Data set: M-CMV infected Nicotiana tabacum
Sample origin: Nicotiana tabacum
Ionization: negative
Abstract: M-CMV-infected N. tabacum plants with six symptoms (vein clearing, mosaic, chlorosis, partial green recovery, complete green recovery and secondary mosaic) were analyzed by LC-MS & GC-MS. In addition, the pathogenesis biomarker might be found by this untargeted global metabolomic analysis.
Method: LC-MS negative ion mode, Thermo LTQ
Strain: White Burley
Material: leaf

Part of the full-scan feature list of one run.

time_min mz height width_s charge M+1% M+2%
3.09 445.2 4.1e3 2 1 28 18
3.09 725.3 2.5e3 2 - - -
3.09 724.4 2.3e3 2 - - -
3.09 421.3 2.0e3 2 - - -
3.09 349.2 1.4e3 2 - - -
3.09 253.2 1.3e3 13 - - -
3.09 263.0 1.2e3 2 - - -
3.09 747.4 1.2e3 4 - - -
3.09 448.2 1.2e3 3 - - -
3.09 342.6 1.1e3 2 - - -
3.09 407.3 1.0e3 3 - - -
3.09 362.2 9.3e2 4 - - -
3.09 740.3 8.5e2 2 - - -
3.10 417.3 1.3e3 7 - - -
3.10 730.6 1.2e3 2 - - -
3.10 264.2 1.2e3 12 - - -
3.10 319.2 1.1e3 2 - - -
3.10 590.8 7.7e2 3 - - -
3.10 786.4 7.6e2 5 - - -
3.11 769.5 7.8e2 3 1 60 -
3.12 645.2 9.4e2 2 - - -
3.12 542.4 7.4e2 4 - - -
3.13 317.3 1.5e3 5 - - -
3.13 766.9 1.4e3 1 - - -
3.13 480.4 1.4e3 5 - - -
3.13 435.3 1.2e3 5 - - -
3.13 301.2 8.1e2 5 - - -
3.13 483.3 7.7e2 3 - - -
3.13 481.2 4.2e3 5 - - -
3.13 254.6 2.5e3 11 - - -
3.13 479.3 2.2e3 2 - - -
3.13 409.3 2.0e3 2 - - -
3.13 853.3 1.7e3 2 - - -
3.13 452.9 1.4e3 4 - - -
3.13 471.0 1.4e3 2 - - -
3.13 423.4 1.3e3 6 - - -
3.13 425.3 1.1e3 6 - - -
3.13 500.6 9.6e2 2 - - -
3.13 462.6 8.9e2 4 - - -
3.13 776.5 7.6e2 6 - - -
3.13 461.2 7.6e2 3 - - -
3.13 232.1 7.5e2 9 - - -
3.14 430.2 4.6e3 2 - - -
3.14 869.4 3.4e3 2 1 64 -
3.14 214.2 2.9e3 3 - - -
3.14 566.9 2.4e3 2 1 35 -
3.14 450.3 1.8e3 2 1 44 -
3.14 643.1 1.3e3 2 - - -
3.14 523.3 1.1e3 4 - - -
3.14 391.3 8.8e2 5 - - -
3.14 402.9 8.2e2 4 - - -
3.14 565.4 7.7e2 3 - - -
3.15 207.0 2.6e3 4 - - -
3.15 545.4 7.5e2 5 - - -
3.16 361.3 2.0e3 4 - - -
3.16 365.2 1.0e3 2 - - -
3.16 393.3 7.8e2 4 - - -
3.16 359.5 7.5e2 3 - - -
3.17 327.2 2.9e3 3 - - -
3.17 597.9 1.4e3 4 - - -
3.17 750.2 1.2e3 3 - - -
3.17 482.2 1.2e3 4 - - -
3.17 302.1 7.3e2 2 - - -
3.17 305.4 5.0e3 4 1 16 28
3.17 303.7 3.7e3 1 1 17 -
3.17 507.1 3.1e3 2 1 40 -
3.17 684.4 3.1e3 2 1 49 -
3.17 673.3 3.0e3 2 1 48 -
3.17 511.1 2.9e3 2 1 26 -
3.17 770.1 2.8e3 2 - - -
3.17 287.9 2.6e3 2 1 25 -
3.17 280.0 2.6e3 1 - - -
3.17 335.2 2.6e3 2 1 23 -
3.17 768.1 2.4e3 4 - - -
3.17 278.0 2.3e3 3 - - -
3.17 289.9 2.1e3 2 - - -
3.17 772.0 2.1e3 2 - - -
3.17 998.8 1.9e3 2 1 48 -
3.17 527.1 1.7e3 2 - - -
3.17 773.7 1.6e3 2 - - -
3.17 330.1 1.5e3 2 - - -
3.17 429.2 1.5e3 5 - - -
3.17 756.1 1.5e3 4 - - -
3.17 300.2 1.4e3 3 - - -
3.17 316.2 1.4e3 7 - - -
3.17 760.7 1.2e3 4 - - -
3.17 422.2 1.0e3 4 - - -
3.17 525.2 9.9e2 5 - - -
3.17 626.3 9.8e2 4 - - -
3.17 755.2 9.3e2 3 - - -
3.17 291.1 8.9e2 5 - - -
3.17 314.0 8.1e2 5 - - -
3.17 586.3 8.0e2 6 - - -
3.18 106.9 6.0e3 34 - - -
3.18 325.9 5.6e3 3 - - -
3.18 328.0 4.6e3 2 - - -
3.18 484.2 3.0e3 2 - - -
3.18 766.1 2.1e3 3 - - -
3.18 752.2 2.1e3 4 - - -
3.18 329.1 2.0e3 3 - - -
3.18 940.4 1.6e3 2 - - -
3.18 521.2 1.6e3 3 - - -
3.18 775.8 1.5e3 2 - - -
3.18 424.2 1.1e3 3 - - -
3.18 428.2 9.9e2 3 - - -
3.18 392.4 9.4e2 4 - - -
3.18 627.1 8.8e2 2 - - -
3.18 529.4 8.3e2 4 - - -
3.19 96.1 2.0e3 3 - - -
3.19 709.5 1.7e3 2 - - -
3.19 315.8 1.5e3 4 - - -
3.19 625.2 1.4e3 2 - - -
3.19 382.1 1.4e3 2 - - -
3.19 350.1 1.4e3 4 - - -
3.19 411.3 9.0e2 4 - - -
3.19 819.2 8.8e2 3 - - -
3.20 226.1 5.2e3 2 - - -
3.20 228.3 2.6e3 4 - - -
3.20 725.3 2.3e3 3 1 38 -
3.20 723.2 1.7e3 3 - - -
3.20 724.4 1.3e3 2 - - -
3.20 671.3 1.3e3 3 1 43 -
3.20 457.3 9.5e2 3 - - -
3.20 572.3 8.2e2 6 - - -
3.20 839.5 4.7e3 3 1 47 18
3.20 670.4 1.8e3 3 - - -
3.20 738.3 8.5e2 6 1 64 -
3.21 686.4 1.8e3 2 - - -
3.21 321.2 1.5e3 2 - - -
3.21 405.1 1.4e3 3 1 43 -
3.21 313.1 1.1e3 2 - - -
3.23 467.3 3.5e3 2 1 24 -
3.23 275.1 2.1e3 2 - - -
3.23 399.1 1.8e3 2 - - -
3.23 254.3 1.6e3 4 - - -
3.23 983.3 1.5e3 3 1 68 -
3.23 685.4 1.4e3 2 - - -
3.23 416.8 8.4e2 5 - - -
3.24 571.1 3.8e3 3 1 35 -
3.24 693.3 2.0e3 3 1 34 -
3.24 595.1 1.5e3 3 - - -
3.24 328.7 1.1e3 5 - - -
3.24 477.2 8.9e2 5 - - -
3.24 398.3 7.8e2 3 - - -
3.25 598.1 6.0e3 4 1 33 -
3.25 348.7 3.4e3 2 - - -
3.25 596.4 3.1e3 6 - - -
3.25 720.3 3.0e3 2 1 39 -
3.25 573.1 2.5e3 2 1 47 -
3.25 657.4 2.3e3 2 1 37 24
3.25 556.7 1.4e3 5 - - -
3.25 736.3 1.3e3 2 1 55 -
3.25 557.2 2.6e3 3 1 27 -
3.25 315.1 2.3e3 2 - - -
3.25 855.5 1.7e3 2 - - -
3.25 594.5 8.6e2 5 - - -
3.26 451.3 3.3e3 2 1 24 22
3.26 413.2 2.2e3 2 1 45 -
3.26 357.2 1.6e3 7 - - -
3.26 480.5 9.4e2 4 - - -
3.26 447.3 8.1e2 3 - - -
3.26 140.1 8.1e2 38 - - -
3.26 981.3 8.1e2 3 - - -
3.27 731.2 6.1e3 2 1 46 16
3.27 670.2 3.6e3 3 1 39 -
3.27 871.4 2.3e3 2 1 37 29
3.27 730.5 1.5e3 2 - - -
3.27 290.8 1.5e3 3 - - -
3.27 584.5 1.3e3 3 - - -
3.27 595.5 1.0e3 4 - - -
3.27 585.2 9.5e2 4 - - -
3.27 580.2 9.1e2 6 1 47 -
3.27 680.7 8.8e2 5 - - -
3.28 596.8 1.6e3 5 - - -
3.28 579.2 9.1e2 4 - - -
3.28 982.3 8.5e2 2 - - -
3.28 669.5 7.7e2 4 - - -
3.29 264.5 1.1e3 4 - - -
3.29 578.5 9.8e2 5 - - -
3.29 325.1 7.3e2 3 - - -
3.29 317.5 7.2e2 4 - - -
3.29 730.3 1.5e3 2 - - -
3.29 908.3 7.7e2 5 - - -
3.30 475.2 4.4e3 3 1 31 -
3.30 578.0 1.8e3 3 - - -
3.30 222.2 1.3e3 4 - - -
3.30 383.2 1.3e3 4 - - -
3.30 502.0 1.2e3 5 - - -
3.30 545.4 9.4e2 2 - - -
3.30 272.3 9.3e2 7 - - -
3.30 751.5 7.7e2 3 - - -
3.31 518.9 3.1e3 2 - - -
3.31 111.1 2.5e3 12 - - -
3.31 425.2 1.1e3 2 - - -
3.31 353.1 8.6e2 4 - - -
3.31 259.0 8.5e2 5 - - -
3.31 626.4 8.2e2 4 - - -
3.31 582.0 7.6e2 3 - - -
3.32 317.1 1.7e3 3 - - -
3.32 192.2 1.4e3 4 - - -
